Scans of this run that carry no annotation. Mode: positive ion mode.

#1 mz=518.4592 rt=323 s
strong (>30%): 518.4536
medium (5-30%): 88.1131 431.3572
weak (<5%): 167.0728 431.3779

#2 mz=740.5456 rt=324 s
strong (>30%): 711.5396 184.0718
medium (5-30%): 681.4438 350.3364 528.4662 88.1129 723.4213 653.4666 712.5297 599.4913 528.4987 681.4760 557.5012
weak (<5%): 86.0974 723.5209 469.3600

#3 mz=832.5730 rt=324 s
strong (>30%): 774.5631 832.5671
medium (5-30%): 184.0720 687.4843
weak (<5%): 647.4477

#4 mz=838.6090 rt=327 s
strong (>30%): 780.5538 838.6010
medium (5-30%): 184.0726
weak (<5%): 753.5122

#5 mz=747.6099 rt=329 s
strong (>30%): 747.6006 184.0741
medium (5-30%): 689.5636
weak (<5%): 575.5042 741.5557 742.5624 729.5946 730.5332 671.5566 491.3621 559.4930 682.4915

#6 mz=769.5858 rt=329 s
strong (>30%): 710.4224 184.0735
medium (5-30%): 586.5134 710.5074 711.5369 767.0658 162.9538
weak (<5%): 185.0762 548.4774 629.3946 195.0064 709.3948 752.5137 586.4401

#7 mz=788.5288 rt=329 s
strong (>30%): 730.5381
medium (5-30%): 184.0739

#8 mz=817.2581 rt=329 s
strong (>30%): 730.5375 817.2561
medium (5-30%): 184.0746

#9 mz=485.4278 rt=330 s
strong (>30%): 485.4306 59.0637
medium (5-30%): 240.2383 467.3521
weak (<5%): 468.3691 432.3525 409.1732 425.1471

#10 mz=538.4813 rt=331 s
strong (>30%): 538.4824 451.3747 88.1141
medium (5-30%): 409.3275 307.2275
weak (<5%): 391.3313 521.4295 265.1821 165.0926 391.3096 151.0723 293.2057 102.1321 147.0834 148.1119 219.1413 279.1902

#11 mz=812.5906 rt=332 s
strong (>30%): 754.5356
medium (5-30%): 184.0728 627.5245 752.5190

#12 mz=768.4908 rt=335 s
strong (>30%): 184.0735 709.4234
medium (5-30%): 310.3122 162.9578
weak (<5%): 585.4338 750.5638

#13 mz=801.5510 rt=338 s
strong (>30%): 219.1738 184.0724
medium (5-30%): 784.5311 185.0760
weak (<5%): 799.0201 757.5576 756.5285 601.5187 444.2129 203.1390

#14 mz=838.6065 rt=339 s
strong (>30%): 780.5541
medium (5-30%): 838.6057 184.0726

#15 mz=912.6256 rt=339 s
strong (>30%): 854.5681 912.6167
medium (5-30%): 184.0734 756.5504 778.5165
weak (<5%): 895.5641 894.6216

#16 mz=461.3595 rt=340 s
strong (>30%): 461.3598 419.3562
medium (5-30%): 345.3215 307.1940 371.2625 183.0675 153.0590
weak (<5%): 187.1146 99.1163 373.2436 57.0725 346.2637 443.3501 149.1002 125.0566 149.0301 175.0744 149.0201

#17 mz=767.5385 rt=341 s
strong (>30%): 767.5469 756.5576
medium (5-30%): 184.0747 719.4545 708.4837 595.4651 757.5574 573.4808
weak (<5%): 626.5159 584.4982 714.5328 714.5098 750.5254

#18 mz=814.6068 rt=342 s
strong (>30%): 756.5541
medium (5-30%): 814.6034 184.0730
weak (<5%): 755.4594 631.4703

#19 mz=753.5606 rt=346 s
strong (>30%): 753.5707 725.5576 184.0726 703.5782
medium (5-30%): 726.5569 704.5740 666.4824 667.4832 542.4904
weak (<5%): 619.4705 743.4688 727.5572 744.4614 185.0750 620.4799 543.4789 620.4483 621.4654

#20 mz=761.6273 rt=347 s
strong (>30%): 703.5753
medium (5-30%): 184.0736 761.6210

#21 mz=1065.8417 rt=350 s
strong (>30%): 782.5644 703.5812
medium (5-30%): 725.5715 725.5474 782.6166
weak (<5%): 185.0787

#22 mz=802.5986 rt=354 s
strong (>30%): 744.5524
medium (5-30%): 184.0728 743.4620 619.4685

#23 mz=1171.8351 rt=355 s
strong (>30%): 1171.8407
medium (5-30%): 804.5672 806.5766 751.5822 729.5667 184.0690
weak (<5%): 751.5563 692.5165

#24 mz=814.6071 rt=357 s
strong (>30%): 756.5521 629.5405
medium (5-30%): 184.0730 628.5390 673.5189 627.5369
weak (<5%): 342.3083 341.3049

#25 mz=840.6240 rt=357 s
strong (>30%): 782.5678
medium (5-30%): 184.0729

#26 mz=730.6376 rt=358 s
strong (>30%): 184.0732 185.0763
medium (5-30%): 712.5829
weak (<5%): 124.9999 728.2575

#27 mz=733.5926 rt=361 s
strong (>30%): 184.0732 185.0762
medium (5-30%): 731.2129 125.0005

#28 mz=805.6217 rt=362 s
strong (>30%): 805.6179
medium (5-30%): 184.0735
weak (<5%): 782.5668 622.4843 746.4872 621.4883 769.4785 746.4607

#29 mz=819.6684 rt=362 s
strong (>30%): 732.5533
medium (5-30%): 184.0731 808.5782 809.5889 807.5655 806.5724 810.5804 646.4995
weak (<5%): 185.0748 647.4886 772.4916 771.4866

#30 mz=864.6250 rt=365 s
strong (>30%): 806.5673
medium (5-30%): 864.6210 184.0730

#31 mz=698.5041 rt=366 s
strong (>30%): 681.4727 698.5062
medium (5-30%): 119.0865 557.4927

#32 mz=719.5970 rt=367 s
strong (>30%): 719.5953 184.0735
medium (5-30%): 185.0767 186.0781
weak (<5%): 701.5858 124.9999

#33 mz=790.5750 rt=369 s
strong (>30%): 790.5690 782.5657
medium (5-30%): 184.0731 649.5193

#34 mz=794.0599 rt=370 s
strong (>30%): 184.0725
medium (5-30%): 783.5644 782.5527 783.5903 185.0775 780.5532 759.5869 621.4816 758.5931 782.5869 745.4824 762.5975
weak (<5%): 761.5409 746.4804 782.6003 780.5333 186.0805 784.5718 699.2871

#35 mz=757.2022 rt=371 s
strong (>30%): 184.0736
medium (5-30%): 185.0761
weak (<5%): 502.3358

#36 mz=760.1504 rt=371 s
strong (>30%): 184.0731
medium (5-30%): 185.0764 125.0001
weak (<5%): 186.0775

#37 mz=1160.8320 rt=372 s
strong (>30%): 780.5502 1160.8328 758.5652 781.5565 804.5553 782.5695 759.5756
medium (5-30%): 805.5595 184.0709 783.5845 783.5545 721.4721 806.5564
weak (<5%): 745.4836 782.5283 598.4746 597.4653

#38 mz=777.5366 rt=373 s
strong (>30%): 777.5407
medium (5-30%): 478.3307 502.3263 575.5029 649.4299 758.5668
weak (<5%): 592.5369 623.5109 184.0752 518.2899 664.2792 502.2684 737.4485 502.3504 637.4150 636.4926 591.5456 419.2517 521.3180 737.4167 636.5310 623.4767

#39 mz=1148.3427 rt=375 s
strong (>30%): 758.5665 780.5591 1148.3379
medium (5-30%): 784.5814 693.5742 758.5198 184.0679 721.4713 759.5790 781.5694 597.4958 746.5797 808.6208
weak (<5%): 721.5200 1131.7703 781.5374

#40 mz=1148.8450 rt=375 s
strong (>30%): 758.5709 780.5504
medium (5-30%): 1148.8470 781.5558 759.5494 747.5740 785.5873 184.0733 781.5859
weak (<5%): 597.4839 784.5912 759.5757 808.5907 759.5975

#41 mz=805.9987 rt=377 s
strong (>30%): 785.5875 184.0739 784.5836 747.4917 623.5016 786.5894
medium (5-30%): 601.5168 803.9878
weak (<5%): 146.9816 185.0763

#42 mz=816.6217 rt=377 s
strong (>30%): 758.5686 184.0735
medium (5-30%): 808.5851
weak (<5%): 631.5632

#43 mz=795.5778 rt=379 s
strong (>30%): 784.5835 795.5806
medium (5-30%): 184.0727 747.4937 623.4989 785.5912
weak (<5%): 786.5887

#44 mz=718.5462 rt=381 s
strong (>30%): 577.5101 184.0737
medium (5-30%): 576.5056 575.5024
weak (<5%): 185.0777

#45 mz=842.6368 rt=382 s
strong (>30%): 784.5856
medium (5-30%): 842.6324 184.0741

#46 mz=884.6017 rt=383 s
strong (>30%): 784.5850 884.5930
medium (5-30%): 184.0728 785.5881 797.5865
weak (<5%): 607.5596

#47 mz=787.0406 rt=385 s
strong (>30%): 184.0737
medium (5-30%): 185.0768 186.0778 784.5865 772.5854
weak (<5%): 125.0001

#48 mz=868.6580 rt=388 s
strong (>30%): 810.5980
medium (5-30%): 868.6476 184.0731 785.5874
weak (<5%): 767.5776

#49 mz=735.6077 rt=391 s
strong (>30%): 184.0731 185.0764
medium (5-30%): 733.2203 125.0002

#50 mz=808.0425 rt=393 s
strong (>30%): 184.0732
medium (5-30%): 782.5679 624.5073 748.4940 783.5640 808.0482

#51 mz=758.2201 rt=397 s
strong (>30%): 184.0734
medium (5-30%): 185.0764

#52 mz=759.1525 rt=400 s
strong (>30%): 184.0732
medium (5-30%): 185.0763

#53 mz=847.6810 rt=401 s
strong (>30%): 760.5834
medium (5-30%): 184.0729 847.6771

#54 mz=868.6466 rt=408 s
strong (>30%): 810.5952
medium (5-30%): 868.6372 184.0725

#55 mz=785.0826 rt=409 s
strong (>30%): 184.0728
medium (5-30%): 185.0757 785.0922 124.9972
weak (<5%): 760.5930 761.6065 599.4938

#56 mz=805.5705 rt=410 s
strong (>30%): 805.5739
medium (5-30%): 502.3286 184.0732 506.3603
weak (<5%): 786.5981 663.4354 603.5322 718.5731 746.5247 765.4799 185.0784 787.6617 664.2641 788.5828 783.6041 620.5726 718.5396 186.0762 504.3075 663.9316 765.4388 604.5370

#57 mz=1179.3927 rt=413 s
strong (>30%): 786.5995
medium (5-30%): 808.5645 787.6076 184.0740 774.5930 794.5964 782.5786 806.5205 788.5761 775.5878 766.5545 796.5694 796.6102 809.5663 808.5934 627.5307 810.5599 794.6260 760.5756 744.6117 774.6177
weak (<5%): 834.5882

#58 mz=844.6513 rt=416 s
strong (>30%): 786.5986
medium (5-30%): 184.0730

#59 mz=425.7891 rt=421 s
strong (>30%): 345.2130 425.7932
medium (5-30%): 323.2266
weak (<5%): 86.0942

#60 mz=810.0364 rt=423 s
strong (>30%): 184.0738
medium (5-30%): 750.5115 784.5852 785.5749 781.6279 759.6431 652.5299 626.5226 783.5842 604.5301
weak (<5%): 185.0772 146.9814 781.5936 762.6005 785.6005 626.5547

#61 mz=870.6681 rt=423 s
strong (>30%): 812.6151 870.6575
medium (5-30%): 184.0736

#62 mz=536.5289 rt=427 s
strong (>30%): 536.5317 265.2719
medium (5-30%): 264.2682 266.2751 518.5184
weak (<5%): 283.2826 253.2728 284.2865 282.2771 252.2674 506.5184 254.2736

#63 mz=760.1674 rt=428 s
strong (>30%): 184.0731
medium (5-30%): 185.0758

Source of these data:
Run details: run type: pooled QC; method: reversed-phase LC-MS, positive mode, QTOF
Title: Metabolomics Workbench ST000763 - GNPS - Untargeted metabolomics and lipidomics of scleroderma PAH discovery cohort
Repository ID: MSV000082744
